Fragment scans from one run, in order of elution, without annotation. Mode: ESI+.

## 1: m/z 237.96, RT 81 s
-----
56.30 0.09
76.55 0.10
128.98 0.08
134.98 0.09
138.07 0.08
146.51 0.09
150.95 0.08
151.95 0.08
157.53 0.09
162.97 1.00
169.98 0.08
176.96 0.08
178.97 0.08
180.98 0.41
187.08 0.09
195.61 0.10
197.02 0.08
198.99 0.21
200.55 0.08
204.93 0.08
208.49 0.09
208.98 0.10
211.97 0.09
213.17 0.08
217.97 0.09
223.11 0.10
223.14 0.08
237.96 0.08
-----

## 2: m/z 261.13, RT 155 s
-----
47.11 0.07
102.09 0.07
134.95 0.08
162.97 0.07
164.45 0.10
178.95 0.08
179.93 0.09
179.96 0.12
180.94 0.07
184.03 0.07
185.13 0.07
194.00 0.11
197.97 0.12
201.98 0.07
202.05 0.12
210.10 0.08
211.99 0.07
214.01 0.07
218.15 0.07
222.01 0.07
229.41 0.10
229.97 0.10
235.95 0.08
236.94 0.08
256.06 0.07
259.11 0.07
260.99 0.10
261.13 1.00
-----

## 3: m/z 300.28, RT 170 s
-----
79.42 0.05
123.12 0.04
130.09 0.04
138.52 0.04
140.14 0.11
154.99 0.04
165.91 0.04
171.63 0.04
179.96 0.04
202.05 0.04
204.96 0.04
223.10 0.04
231.11 0.04
236.18 0.05
239.24 0.04
240.98 0.05
256.90 0.04
257.25 0.05
260.62 0.05
263.74 0.05
267.72 0.06
271.12 0.04
285.15 0.04
288.87 0.04
291.76 0.04
300.05 0.04
300.08 0.04
300.28 1.00
-----

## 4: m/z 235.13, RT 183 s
-----
98.00 0.07
115.91 0.08
121.04 0.07
131.09 0.07
137.41 0.09
158.70 0.09
159.09 0.10
159.48 0.08
170.01 0.10
172.64 0.09
174.95 0.07
184.93 0.09
193.11 0.10
195.91 0.07
205.08 0.07
207.11 0.10
213.92 0.07
214.45 0.08
217.08 0.07
219.10 0.07
219.94 0.07
220.49 0.10
226.14 0.07
232.65 0.07
233.02 0.10
233.11 0.08
235.13 1.00
235.21 0.07
-----

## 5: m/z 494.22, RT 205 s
-----
172.90 0.05
173.07 0.06
216.25 0.05
239.10 0.07
245.08 0.05
249.20 0.05
288.92 0.05
314.94 0.05
326.89 0.05
336.00 0.05
339.99 0.07
347.41 0.07
388.59 0.06
390.89 0.07
391.22 0.05
404.27 0.05
417.87 0.05
431.06 0.05
433.91 0.05
443.55 0.08
444.16 0.06
447.93 0.06
451.02 0.06
464.96 0.06
488.14 0.05
490.99 0.05
492.22 0.08
494.23 1.00
-----

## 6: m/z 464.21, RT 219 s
-----
52.91 0.04
241.19 0.05
261.89 0.05
278.21 0.06
295.21 0.05
295.46 0.06
301.18 0.04
309.94 0.07
310.28 0.04
317.99 0.05
341.39 0.05
346.08 0.05
347.15 0.05
349.47 0.05
356.57 0.05
357.24 0.05
370.93 0.08
374.61 0.06
378.87 0.06
384.90 0.06
389.01 0.04
396.03 0.06
403.91 0.07
415.15 0.06
439.04 0.05
464.02 0.05
464.22 1.00
464.30 0.05
-----

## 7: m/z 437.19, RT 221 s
-----
167.96 0.07
181.09 0.11
243.91 0.06
266.97 0.09
267.91 0.09
278.21 0.06
288.92 0.10
292.93 0.07
298.92 0.08
299.12 0.06
303.12 0.06
324.16 0.07
334.53 0.07
342.55 0.07
344.95 0.07
358.91 0.07
369.09 0.07
380.97 0.07
386.22 0.08
396.47 0.07
396.67 0.07
405.20 0.06
425.22 0.08
430.15 0.08
435.21 0.06
435.27 0.06
437.19 1.00
437.26 0.08
-----

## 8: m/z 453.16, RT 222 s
-----
68.65 0.07
110.06 0.11
134.06 0.07
158.96 0.06
163.02 0.05
164.06 0.07
165.06 0.07
179.14 0.07
189.07 0.05
218.06 0.07
221.05 0.09
280.10 0.06
294.09 0.06
309.14 0.06
317.90 0.06
320.87 0.06
347.01 0.08
369.23 0.08
372.45 0.06
373.18 0.09
389.90 0.06
422.21 0.12
424.22 0.06
439.20 0.12
450.21 0.12
450.89 0.06
451.21 0.20
453.17 1.00
-----

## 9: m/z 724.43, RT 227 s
-----
107.97 0.05
243.94 0.06
270.97 0.06
276.39 0.06
347.76 0.07
415.86 0.05
437.19 1.00
438.19 0.32
438.79 0.06
439.21 0.14
441.19 0.05
452.86 0.06
474.82 0.06
478.27 0.05
486.08 0.05
510.24 0.06
559.24 0.05
574.82 0.06
592.78 0.06
641.71 0.07
647.94 0.05
651.77 0.05
653.70 0.05
-----

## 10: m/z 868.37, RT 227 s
-----
355.74 0.04
375.16 0.05
421.29 0.04
437.20 0.08
450.97 0.05
451.16 0.05
453.17 1.00
454.17 0.25
454.27 0.04
455.17 0.24
456.17 0.11
457.19 0.04
458.23 0.05
524.19 0.04
543.11 0.05
720.36 0.05
-----

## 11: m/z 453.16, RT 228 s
-----
179.14 0.06
200.90 0.04
201.04 0.04
218.06 0.04
221.15 0.04
221.86 0.07
222.18 0.05
237.18 0.04
285.60 0.07
308.89 0.05
315.09 0.04
329.87 0.04
337.21 0.07
357.22 0.04
369.14 0.04
386.23 0.04
393.16 0.04
409.41 0.04
416.24 0.04
422.22 0.05
424.87 0.04
447.88 0.04
450.21 0.03
451.20 0.05
452.93 0.05
453.17 1.00
-----

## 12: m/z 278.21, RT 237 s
-----
95.08 0.04
128.11 0.02
137.55 0.03
147.12 0.03
162.97 0.03
173.05 0.03
179.13 0.03
179.97 0.02
187.96 0.03
195.92 0.06
198.96 0.03
199.02 0.02
201.02 0.03
211.12 0.04
211.14 0.03
213.92 0.03
214.95 0.02
215.13 0.03
223.11 0.03
223.52 0.04
233.07 0.03
234.92 0.03
237.09 0.03
239.00 0.03
243.58 0.04
254.94 0.04
276.17 0.03
278.21 1.00
-----

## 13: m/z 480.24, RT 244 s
-----
122.06 0.08
135.05 0.09
136.97 0.11
192.89 0.09
205.73 0.08
211.86 0.11
241.00 0.10
257.97 0.08
269.10 0.09
276.94 0.08
292.90 0.12
319.93 0.09
343.88 0.08
343.93 0.09
358.09 0.10
374.93 0.09
385.01 0.09
385.15 0.08
401.49 0.09
405.18 0.11
416.85 0.10
425.36 0.10
437.49 0.09
446.33 0.08
463.28 0.11
478.23 0.86
478.29 0.12
480.25 1.00
-----

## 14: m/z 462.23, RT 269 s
-----
134.10 0.09
155.02 0.09
194.47 0.07
202.04 0.08
259.46 0.08
260.99 0.07
287.89 0.09
298.92 0.08
319.52 0.10
324.90 0.09
339.91 0.09
342.87 0.06
343.51 0.09
355.12 0.08
381.30 0.07
392.38 0.08
395.89 0.12
400.88 0.06
403.00 0.07
405.23 0.09
416.87 0.08
421.07 0.07
433.17 0.07
434.85 0.07
442.24 0.07
455.13 0.08
462.18 0.09
462.24 1.00
-----

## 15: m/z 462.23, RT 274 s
-----
144.06 0.02
189.96 0.02
226.92 0.02
263.92 0.02
276.00 0.03
281.91 0.03
305.17 0.02
347.00 0.02
361.46 0.02
362.85 0.02
365.18 0.02
374.85 0.02
382.99 0.03
384.51 0.02
386.84 0.02
389.40 0.02
400.03 0.03
401.20 0.02
414.16 0.03
414.40 0.02
419.10 0.02
419.17 0.02
427.47 0.03
435.15 0.02
452.33 0.02
462.24 1.00
462.32 0.04
462.36 0.02
-----

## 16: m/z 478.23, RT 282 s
-----
128.97 0.01
169.00 0.01
172.12 0.01
189.05 0.01
256.90 0.01
260.22 0.01
260.94 0.01
262.26 0.01
293.11 0.01
319.89 0.01
340.91 0.01
345.25 0.01
358.23 0.01
359.95 0.01
363.19 0.01
373.93 0.01
388.07 0.01
389.09 0.01
404.39 0.01
414.28 0.01
442.26 0.01
447.81 0.01
450.23 0.01
474.69 0.01
475.33 0.01
478.02 0.01
478.16 0.01
478.23 1.00
-----

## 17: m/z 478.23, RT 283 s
-----
478.23 1.00
-----

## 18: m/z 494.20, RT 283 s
-----
158.96 0.08
242.84 0.08
288.92 0.15
350.89 0.08
362.54 0.10
366.43 0.07
377.88 0.09
378.83 0.06
398.34 0.07
401.17 0.14
401.38 0.06
418.88 0.07
424.18 0.06
424.91 0.06
428.00 0.07
455.19 0.07
486.71 0.07
488.29 0.08
492.05 0.08
492.24 0.12
492.31 0.07
494.21 1.00
-----

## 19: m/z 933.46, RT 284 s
-----
478.23 1.00
479.24 0.24
480.23 0.42
481.23 0.09
-----

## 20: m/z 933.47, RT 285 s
-----
478.23 1.00
479.24 0.23
480.23 0.33
481.24 0.07
-----

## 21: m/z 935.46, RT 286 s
-----
478.23 1.00
479.24 0.35
480.23 0.31
481.23 0.09
-----

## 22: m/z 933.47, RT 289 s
-----
478.23 1.00
479.24 0.22
480.23 0.27
481.23 0.07
-----

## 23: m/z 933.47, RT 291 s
-----
478.23 1.00
479.24 0.24
480.23 0.28
481.23 0.05
-----

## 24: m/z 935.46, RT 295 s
-----
478.23 1.00
479.24 0.48
480.23 0.43
481.23 0.17
-----

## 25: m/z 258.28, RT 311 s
-----
52.41 0.06
111.05 0.07
116.93 0.08
129.49 0.08
166.00 0.06
170.46 0.06
171.98 0.05
175.05 0.07
179.97 0.05
197.98 0.07
201.01 0.06
205.10 0.06
205.61 0.08
207.18 0.07
215.98 0.05
222.89 0.05
228.72 0.05
236.90 0.05
240.27 0.06
247.60 0.07
256.07 0.05
256.27 0.12
256.30 0.04
257.97 0.08
258.28 1.00
-----

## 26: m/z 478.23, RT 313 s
-----
340.88 0.01
452.09 0.01
478.16 0.01
478.23 1.00
-----

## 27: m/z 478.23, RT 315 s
-----
289.90 0.01
329.14 0.01
332.14 0.01
411.38 0.01
470.21 0.01
471.39 0.01
476.29 0.01
478.23 1.00
478.38 0.01
-----

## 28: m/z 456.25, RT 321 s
-----
123.12 0.07
134.05 0.06
147.05 0.06
165.05 0.06
166.06 0.06
185.01 0.05
198.03 0.05
200.04 0.10
201.04 0.10
218.06 0.08
220.06 0.11
230.09 0.06
235.14 0.05
246.05 0.05
296.17 0.07
356.64 0.06
370.24 0.09
377.87 0.06
401.29 0.07
406.22 0.09
407.67 0.05
415.20 0.07
424.22 1.00
425.23 0.25
426.22 0.34
427.23 0.08
438.26 0.06
456.25 0.17
-----

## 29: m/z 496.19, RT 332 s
-----
51.79 0.05
77.16 0.06
119.09 0.05
144.88 0.06
158.97 0.07
205.06 0.05
226.96 0.06
255.12 0.06
301.57 0.07
310.90 0.06
341.94 0.06
357.99 0.06
401.17 0.06
413.18 0.06
424.19 0.05
425.19 0.05
426.39 0.08
440.68 0.06
444.20 0.05
445.96 0.06
453.23 0.06
457.24 0.07
460.49 0.06
464.51 0.06
478.86 0.06
493.46 0.05
494.22 0.15
496.20 1.00
-----

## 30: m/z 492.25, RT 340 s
-----
165.01 0.04
227.09 0.04
240.98 0.06
245.99 0.04
288.92 0.11
301.08 0.04
309.18 0.05
348.51 0.04
375.00 0.07
380.14 0.04
388.84 0.04
398.11 0.04
399.48 0.04
401.16 0.06
406.17 0.04
412.88 0.04
416.99 0.04
419.17 0.07
427.48 0.04
431.27 0.04
439.66 0.05
454.32 0.04
456.06 0.04
460.23 0.04
490.08 0.04
490.40 0.04
492.25 1.00
492.35 0.04
-----

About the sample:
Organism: Cyanobacteria
Instrument: maXis
Preparation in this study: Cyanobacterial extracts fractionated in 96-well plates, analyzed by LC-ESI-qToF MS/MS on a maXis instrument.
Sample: method: LC-ESI-qToF MS/MS, maXis
Title: Cyanobacteria
